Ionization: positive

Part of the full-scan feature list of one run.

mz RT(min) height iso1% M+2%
382.077 0.93 7.4e2 - -
383.077 0.93 5.9e2 - -
543.124 0.93 4.7e2 25 -
1065.309 0.93 4.6e2 - -
490.174 0.93 3.3e2 - -
783.213 0.93 3.0e2 - -
360.143 0.93 2.8e2 - -
343.121 0.93 2.5e2 - -
586.205 0.93 2.5e2 - -
448.159 0.93 1.8e2 - -
489.187 0.93 1.5e2 - -
244.088 0.94 8.1e2 - -
196.044 0.94 3.9e2 - -
358.095 0.94 3.7e2 16 -
396.050 0.94 3.2e2 - -
127.038 0.94 2.8e2 - -
476.005 0.94 2.6e2 - -
145.048 0.94 2.3e2 - -
163.060 0.94 1.8e2 - -
261.034 0.94 1.8e2 - -
664.111 0.95 2.4e2 - -
130.084 0.96 1.7e2 - -
118.084 1.30 2.0e2 - -
130.083 1.32 3.4e2 - -
309.091 1.45 5.9e2 - -
308.073 1.46 2.0e3 - -
179.046 1.48 4.0e2 8 8
310.085 1.48 3.3e2 - -
482.101 1.51 2.2e2 22 -
196.044 1.57 1.8e2 10 17
358.094 1.58 1.4e2 16 14
332.127 1.84 7.1e2 19 -
307.072 1.89 8.3e2 - -
613.154 1.89 7.9e2 25 17
484.109 1.89 3.9e2 24 -
307.578 1.89 2.7e2 - -
308.082 1.89 2.7e2 - -
355.072 1.89 1.9e2 - -
182.078 1.89 2.2e2 - -
355.069 1.89 1.8e2 20 15
165.053 1.89 1.4e2 - -
132.099 1.98 3.0e2 11 -
121.062 2.01 3.1e2 15 -
132.098 2.06 3.2e2 9 -
113.963 2.12 1.5e2 - -
180.085 2.18 1.6e2 15 -
538.121 2.31 3.3e2 - -
226.065 2.41 6.3e2 10 -
209.042 2.41 2.2e2 - -
210.071 2.44 3.5e2 - -
164.068 2.44 1.5e2 - -
310.074 2.55 3.5e2 25 -
461.959 2.55 1.6e2 20 38
120.079 2.56 3.3e2 - -
166.081 2.57 5.4e2 - -
236.128 2.58 1.6e2 - -
384.112 2.66 1.7e2 - -
369.993 2.66 1.6e2 - -
178.087 2.68 2.2e2 12 -
161.061 2.68 2.0e2 - -
125.021 2.74 1.9e2 7 -
400.143 2.83 1.5e2 - -
158.960 2.88 1.7e2 - -
763.153 3.06 1.6e3 33 30
616.080 3.06 6.7e2 29 21
343.103 3.06 3.6e2 - -
957.177 3.06 3.0e2 38 43
294.097 3.06 1.4e2 - -
342.095 3.07 1.7e3 - -
536.121 3.07 1.7e3 26 19
180.046 3.07 1.4e3 - -
324.087 3.07 8.7e2 19 14
374.071 3.07 7.6e2 17 18
132.045 3.07 5.9e2 - -
162.037 3.07 5.7e2 12 13
1037.135 3.07 2.6e2 39 57
344.098 3.07 2.6e2 19 -
114.036 3.07 2.5e2 11 -
843.110 3.07 2.5e2 38 -
182.048 3.07 1.9e2 14 -
181.053 3.07 1.6e2 - -
475.975 3.09 2.7e2 - -
446.014 3.09 2.2e2 - -
395.011 3.10 3.1e2 31 16
250.145 3.16 1.9e2 - -
188.068 3.24 3.3e2 16 -
205.095 3.25 1.6e2 - -
252.104 3.35 9.8e2 19 16
548.030 3.35 1.5e2 - -
414.154 3.36 1.3e3 20 14
202.123 3.36 4.8e2 15 11
862.216 3.36 4.3e2 39 30
381.137 3.36 1.5e2 - -
369.106 3.37 8.6e2 24 9
130.063 3.37 4.0e2 13 -
817.166 3.37 2.8e2 38 27
502.982 3.37 2.6e2 23 29
208.061 3.37 2.2e2 - -
422.018 3.37 2.3e2 34 -
207.059 3.43 3.2e2 - -
